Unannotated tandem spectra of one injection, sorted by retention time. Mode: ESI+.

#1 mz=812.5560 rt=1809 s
Mass;relative abundance [%]
184.073;100
629.474;23
753.466;14
207.998;6
671.487;3
185.077;3
779.505;3
627.532;2

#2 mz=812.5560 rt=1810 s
Mass;relative abundance [%]
753.555;100
794.583;72
671.561;38
627.616;34
183.982;29
776.569;17
780.648;12
754.509;12
752.674;11
779.622;10
653.654;10
629.705;9
725.745;6
572.315;5
769.613;4
364.297;4
714.756;4
208.025;4

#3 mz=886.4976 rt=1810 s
Mass;relative abundance [%]
184.073;100
461.322;56
513.354;25
120.966;24
527.372;21
585.375;18
443.253;16
164.008;14
341.305;13
559.300;13
119.085;12
657.429;8
439.343;7
745.503;5
568.908;5
611.317;5
105.070;5
237.970;4

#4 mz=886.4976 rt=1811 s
Mass;relative abundance [%]
668.548;100
654.504;80
602.314;62
868.605;62
683.690;30
662.571;29
701.634;29
843.649;27
827.654;23
636.480;21
726.558;20
690.479;20
559.304;19
745.741;17
708.516;16
740.631;16
696.643;16
584.277;14

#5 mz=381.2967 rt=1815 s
Mass;relative abundance [%]
363.388;100
345.413;15
269.303;11
194.812;8
323.287;8
96.065;7
315.374;7
285.293;7
255.149;6
151.110;6
284.264;5
273.252;5
211.070;4
203.136;4
319.231;4
317.385;4
207.094;4
307.276;3

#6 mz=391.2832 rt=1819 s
Mass;relative abundance [%]
279.207;100
148.955;82
167.066;26
113.102;19
373.412;11
261.229;6
195.191;5
348.204;3
285.325;2
374.323;2

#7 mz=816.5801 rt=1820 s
Mass;relative abundance [%]
798.650;100
183.984;15
675.622;13
716.619;12
676.564;8
780.616;6
631.683;5
425.334;4
657.643;3
392.325;3

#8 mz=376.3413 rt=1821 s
Mass;relative abundance [%]
359.350;100
123.097;17
358.174;15
245.228;14
334.348;12
195.155;10
340.348;10
347.778;9
264.800;9
333.322;9
360.351;9
317.242;8
178.179;8
331.831;7
312.838;7
243.251;7
163.158;6
276.302;6

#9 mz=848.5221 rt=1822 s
Mass;relative abundance [%]
184.073;100
294.315;19
341.305;17
248.128;15
392.292;7
205.085;4
688.413;4
129.054;4
297.134;4
163.075;4
185.076;4
121.064;3
155.010;3
159.080;3
177.091;3
395.314;3
187.075;3
262.145;3

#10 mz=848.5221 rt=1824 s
Mass;relative abundance [%]
830.656;100
688.506;80
392.342;57
341.237;25
812.621;20
707.619;20
702.652;19
780.687;18
816.721;14
676.628;13
184.020;12
732.580;12
457.387;12
798.696;11
730.643;11
663.644;9
580.351;9
448.341;9

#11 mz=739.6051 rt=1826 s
Mass;relative abundance [%]
399.396;100
721.546;91
681.568;70
665.713;70
598.738;68
722.379;58
680.609;47
615.492;42
707.898;37
601.541;33
184.035;30
613.862;29
730.715;25
679.346;23
571.511;22
710.283;22
475.369;20
641.663;19

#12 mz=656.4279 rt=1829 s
Mass;relative abundance [%]
392.327;100
265.129;55
638.574;44
515.563;16
639.591;10
148.966;4
181.122;3
388.224;2
341.393;2
393.214;2
597.497;2
448.496;2

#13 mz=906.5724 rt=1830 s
Mass;relative abundance [%]
674.517;100
688.627;66
888.783;51
622.578;40
668.691;32
746.662;30
717.698;30
716.574;21
847.740;21
760.717;19
872.832;19
721.728;18
819.578;17
392.446;17
874.627;14
846.747;13
876.785;12
646.750;12

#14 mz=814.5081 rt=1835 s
Mass;relative abundance [%]
796.701;100
673.653;72
184.012;22
629.691;22
778.739;18
655.618;12
754.592;11
755.601;8
780.730;5
795.838;5
753.584;4
574.442;4
674.664;4
770.776;3
390.414;3
737.600;3
672.563;3
771.695;3

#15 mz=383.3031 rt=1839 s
Mass;relative abundance [%]
365.424;100
341.321;25
163.170;14
309.215;13
347.351;12
179.113;12
321.350;11
211.255;11
123.099;10
253.152;9
217.151;9
151.139;9
189.087;9
251.128;8
307.310;8
366.429;8
367.419;7
203.097;7

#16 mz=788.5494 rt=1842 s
Mass;relative abundance [%]
184.029;100
770.714;97
603.689;30
729.721;10
711.601;8
647.687;7
650.560;7
754.564;7
364.236;6
756.705;5
407.358;5
752.723;4
425.323;4
771.833;4
530.415;3
611.510;3
184.927;3
548.543;3

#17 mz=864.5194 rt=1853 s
Mass;relative abundance [%]
479.460;100
341.405;67
846.683;51
723.627;50
602.513;37
491.538;35
439.379;33
563.533;26
533.472;22
646.579;19
632.460;17
505.508;16
577.515;15
657.626;15
704.614;14
571.518;14
614.591;13
686.573;13

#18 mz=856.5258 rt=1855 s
Mass;relative abundance [%]
838.633;100
820.606;37
341.333;33
822.529;26
715.652;25
310.348;18
697.662;17
663.689;12
639.561;12
804.590;11
184.037;10
797.715;9
779.583;8
679.643;8
681.696;8
813.688;7
583.567;6
516.261;6

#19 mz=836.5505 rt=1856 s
Mass;relative abundance [%]
184.073;100
695.485;72
653.474;45
793.462;24
777.468;12
713.496;10
677.471;7
411.309;6
775.457;6
120.966;4
653.601;4
443.252;4
146.982;4
651.538;4
341.302;3
164.008;3
125.000;3
204.040;2

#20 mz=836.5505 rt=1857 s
Mass;relative abundance [%]
651.676;100
777.679;74
793.661;64
818.685;53
695.629;37
713.734;25
800.656;22
653.631;8
718.613;8
778.652;8
184.063;7
775.642;7
411.489;6
677.660;5
792.681;5
313.347;4
749.636;4
650.734;4

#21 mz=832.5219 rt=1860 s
Mass;relative abundance [%]
814.669;100
798.699;52
691.559;44
673.674;37
796.758;33
184.012;24
341.339;20
655.635;15
439.491;14
676.667;13
773.730;12
392.351;11
797.831;11
657.695;10
732.590;10
780.683;10
688.524;9
562.556;8

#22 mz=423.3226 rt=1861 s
Mass;relative abundance [%]
405.492;100
414.944;12
363.402;12
377.343;8
367.230;8
404.853;6
323.259;6
378.418;6
137.074;6
365.295;6
395.348;5
376.278;4
312.295;4
368.351;4
382.084;4
361.245;3
335.228;3
236.173;3

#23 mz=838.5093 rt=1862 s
Mass;relative abundance [%]
779.604;100
820.687;72
697.703;55
653.646;43
795.681;35
679.609;16
715.632;16
780.600;14
802.624;13
655.649;11
184.122;10
778.711;8
732.635;6
777.654;6
794.711;6
750.593;6
341.371;6
806.591;5

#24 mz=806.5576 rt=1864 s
Mass;relative abundance [%]
788.624;100
184.015;74
747.621;46
772.691;33
623.672;20
650.512;17
665.718;16
706.606;14
621.660;13
770.573;13
676.578;12
748.645;12
689.672;12
771.696;10
774.629;9
746.618;8
634.597;8
743.715;8

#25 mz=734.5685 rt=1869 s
Mass;relative abundance [%]
183.993;100
494.250;28
716.558;19
634.527;7
717.675;5
691.620;5
706.543;4
620.555;4
340.218;4
636.666;4
608.559;4
476.235;4
690.622;3
675.650;3
674.789;2
422.249;2
496.459;2
478.411;2

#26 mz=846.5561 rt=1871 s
Mass;relative abundance [%]
828.748;100
661.825;57
705.634;44
184.108;39
686.743;38
674.570;32
620.557;31
700.619;28
814.767;28
796.831;25
711.677;24
810.766;23
702.699;21
786.769;20
688.626;19
673.740;12
390.458;12
728.824;12

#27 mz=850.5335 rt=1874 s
Mass;relative abundance [%]
832.673;100
732.563;56
791.665;38
678.540;28
665.743;26
800.723;26
709.636;23
818.675;23
814.709;23
807.523;21
393.373;17
690.328;17
392.387;15
746.699;10
183.986;9
782.831;9
752.764;9
577.774;9

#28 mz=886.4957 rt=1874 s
Mass;relative abundance [%]
184.073;100
611.330;48
513.353;42
527.367;35
654.374;25
886.504;24
164.008;21
625.343;15
701.540;14
341.306;13
559.302;12
443.253;10
602.341;9
827.469;9
120.967;8
636.364;7
141.901;7
579.475;6

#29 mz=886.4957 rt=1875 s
Mass;relative abundance [%]
668.585;100
654.503;79
868.620;47
701.686;30
636.527;30
626.759;30
602.640;28
827.781;22
843.598;15
726.525;14
611.459;12
852.682;10
708.607;9
625.641;9
854.672;8
832.685;8
850.774;8
825.602;7

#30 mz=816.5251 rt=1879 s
Mass;relative abundance [%]
798.645;100
716.565;48
675.605;39
676.615;24
183.990;22
780.720;14
657.496;9
782.610;7
799.680;6
392.360;5
757.592;5
548.276;5
307.162;5
631.742;4
407.358;4
674.727;4
389.343;4
530.360;3

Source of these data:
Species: Papio anubis
Acquired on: LTQ Orbitrap Velos (Thermo Scientific)
Study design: Study of how moderate maternal nutrient restriction causing intrauterine growth restriction affects fetal baboon cardiac tissue. Lipidomics of fetal heart tissue was done, with fetuses from control-fed or 70% diet-restricted mothers.
Material: fetal cardiac tissue
Project: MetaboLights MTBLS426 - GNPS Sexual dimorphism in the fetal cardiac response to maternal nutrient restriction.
